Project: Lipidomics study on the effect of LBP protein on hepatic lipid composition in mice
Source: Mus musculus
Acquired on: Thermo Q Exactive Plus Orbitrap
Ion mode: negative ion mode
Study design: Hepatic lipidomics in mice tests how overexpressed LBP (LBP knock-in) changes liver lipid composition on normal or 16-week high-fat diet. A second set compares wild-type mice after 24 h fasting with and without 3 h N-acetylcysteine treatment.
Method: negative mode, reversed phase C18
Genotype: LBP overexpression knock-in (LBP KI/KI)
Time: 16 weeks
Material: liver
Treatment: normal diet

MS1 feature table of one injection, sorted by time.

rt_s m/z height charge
1088 215.027 5.9e4 -
1089 215.063 5.1e4 -
1092 214.992 6.3e4 -
1093 405.265 4.3e4 -
1097 552.117 8.6e4 -
1097 203.939 5.2e4 -
1097 267.150 4.4e4 -
1099 366.903 4.9e4 -
1100 221.841 2.2e5 -
1101 257.817 2.6e5 -
1103 233.929 9.2e4 -
1103 266.019 4.3e4 -
1104 214.950 6.6e4 -
1104 339.198 4.6e4 -
1105 259.814 9.4e4 -
1108 255.820 2.5e5 -
1109 735.451 5.9e4 -
1111 247.981 1.2e5 -
1112 356.908 6.1e4 -
1115 344.883 1.4e5 -
1115 344.711 1.2e5 -
1115 214.992 5.6e4 -
1116 334.756 8.7e4 -
1116 700.478 6.7e4 -
1116 325.182 5.9e4 -
1116 217.997 5.1e4 -
1116 311.167 4.3e4 -
1118 299.873 5.2e4 -
1119 347.755 7.0e4 -
1119 327.252 4.4e4 -
1119 469.619 4.3e4 -
1120 289.742 3.3e5 -
1120 252.776 2.7e5 -
1120 584.042 1.8e5 -
1120 254.773 1.8e5 -
1120 218.815 1.0e5 -
1120 348.876 6.9e4 -
1120 383.674 6.7e4 -
1120 606.192 6.4e4 -
1120 220.812 6.1e4 -
1120 596.161 5.8e4 -
1120 517.109 5.6e4 -
1120 495.301 4.4e4 -
1122 391.799 4.5e4 -
1122 252.915 4.5e4 -
1123 291.739 1.1e5 -
1123 217.106 5.5e4 -
1124 410.810 4.6e4 -
1126 588.035 5.0e4 -
1127 512.163 1.8e5 -
1127 307.896 1.1e5 -
1127 501.367 4.2e4 -
1129 313.836 6.8e4 -
1129 490.110 5.3e4 -
1129 308.906 4.5e4 -
1130 323.104 2.6e5 -
1130 214.953 5.7e4 -
1130 236.927 5.2e4 -
1131 699.474 1.0e5 -
1131 514.160 8.1e4 -
1131 349.752 6.0e4 -
1131 590.180 5.1e4 -
1133 504.131 2.6e5 -
1133 496.099 2.6e5 1
1133 459.324 2.6e5 -
1133 505.329 2.2e5 -
1133 473.612 2.1e5 -
1133 217.864 1.7e5 -
1133 346.880 1.7e5 -
1133 586.038 1.6e5 -
1133 202.938 9.1e4 -
1133 746.483 8.7e4 -
1133 515.112 8.7e4 -
1133 389.802 6.8e4 -
1133 402.686 6.7e4 -
1133 675.976 6.5e4 -
1133 594.164 5.5e4 -
1133 518.183 4.8e4 -
1133 396.958 4.5e4 -
1133 312.748 4.2e4 -
1134 287.745 3.4e5 -
1134 297.867 2.4e5 -
1134 221.887 1.8e5 -
1134 438.815 4.8e4 -
1134 316.907 4.7e4 -
1134 227.163 4.6e4 -
1134 300.918 4.5e4 -
1134 585.044 4.4e4 -
1135 325.101 9.3e4 -
1135 364.940 4.4e4 -
1135 269.839 4.2e4 -
1137 266.967 6.9e4 -
1137 513.340 5.3e4 -
1137 312.869 4.6e4 -
1138 214.988 5.2e4 -
1139 493.109 1.6e5 -
1139 201.939 9.0e4 -
1139 214.992 5.6e4 -
1141 205.838 2.9e5 -
1141 219.890 1.9e5 -
1141 261.891 1.6e5 -
1141 460.327 1.0e5 -
1141 201.800 6.5e4 -
1141 616.221 5.8e4 -
1141 498.097 4.9e4 -
1141 310.751 4.7e4 -
1141 346.708 4.5e4 -
1142 415.040 1.8e5 -
1142 495.105 1.6e5 -
1142 350.123 1.3e5 -
1142 352.851 6.7e4 -
1142 307.802 4.2e4 -
1144 434.890 4.3e4 -
1145 205.986 5.6e4 -
1146 522.192 1.1e5 -
1146 416.072 5.1e4 -
1146 256.938 4.6e4 -
1148 341.920 1.1e5 -
1149 204.939 1.3e5 -
1149 391.092 5.2e4 -
1149 207.101 4.2e4 -
1150 536.150 1.1e5 -
1150 626.088 4.7e4 -
1152 506.332 8.8e4 -
1153 299.864 2.0e5 -
1153 223.884 6.4e4 -
1153 303.911 5.4e4 -
1153 389.841 5.2e4 -
1153 538.147 5.0e4 -
1153 608.189 5.0e4 -
1154 410.810 4.7e4 -
1156 231.003 4.7e4 -
1157 298.853 2.2e5 -
1157 745.480 1.8e5 -
1157 318.735 1.5e5 -
1157 534.153 1.3e5 -
1157 301.861 9.5e4 -
1157 403.262 8.8e4 -
1157 494.621 6.2e4 -
1157 436.818 6.0e4 -
1157 317.924 6.0e4 -
1157 408.888 4.4e4 -
1157 537.152 4.4e4 -
1157 747.487 4.2e4 -
1159 216.005 1.6e5 -
1159 209.832 1.1e5 -
1159 242.820 5.3e4 -
1159 273.917 4.5e4 -
1159 484.832 4.2e4 -
1160 231.916 2.3e5 -
1160 420.838 7.1e4 -
1161 321.854 1.6e5 -
1161 506.128 7.8e4 -
1163 526.215 4.8e4 -
1163 281.210 4.3e4 -
1164 644.956 8.2e4 -
1164 516.186 5.6e4 -
1164 214.992 5.5e4 -
1164 225.148 4.7e4 -
1164 285.169 4.2e4 -
1165 502.135 3.4e5 -
1165 331.883 1.9e5 -
1165 744.949 4.5e4 -
1167 255.195 4.5e4 -
1168 207.835 2.7e5 -
1168 267.142 1.4e5 -
1169 229.919 3.3e5 -
1171 499.828 7.2e4 -
1172 317.963 8.9e4 -
1172 505.134 7.6e4 -
1172 484.831 4.8e4 -
1173 381.823 1.2e5 -
1173 253.106 4.3e4 -
1173 545.184 4.3e4 -
1175 227.892 1.1e5 -
1175 281.948 7.4e4 -
1175 310.903 4.5e4 -
1176 297.773 8.1e4 -
1176 215.064 6.2e4 -
1176 214.992 5.1e4 -
1176 349.844 4.8e4 -
1178 354.912 8.7e4 -
1179 264.028 2.2e5 -
1179 263.888 1.3e5 -
1179 503.137 1.0e5 -
1179 309.893 8.2e4 -
1179 334.954 4.5e4 -
1180 513.166 5.4e4 -
1182 253.999 6.7e4 -
1183 313.864 2.3e5 -
1183 594.960 6.9e4 -
1183 694.953 5.7e4 -
1184 449.811 6.8e4 -
1184 215.024 6.7e4 -
1186 214.989 6.0e4 -
1186 332.016 5.1e4 -
1187 311.825 8.6e4 -
1187 546.178 7.6e4 1
1190 266.150 3.5e5 -
1190 252.915 4.3e4 -
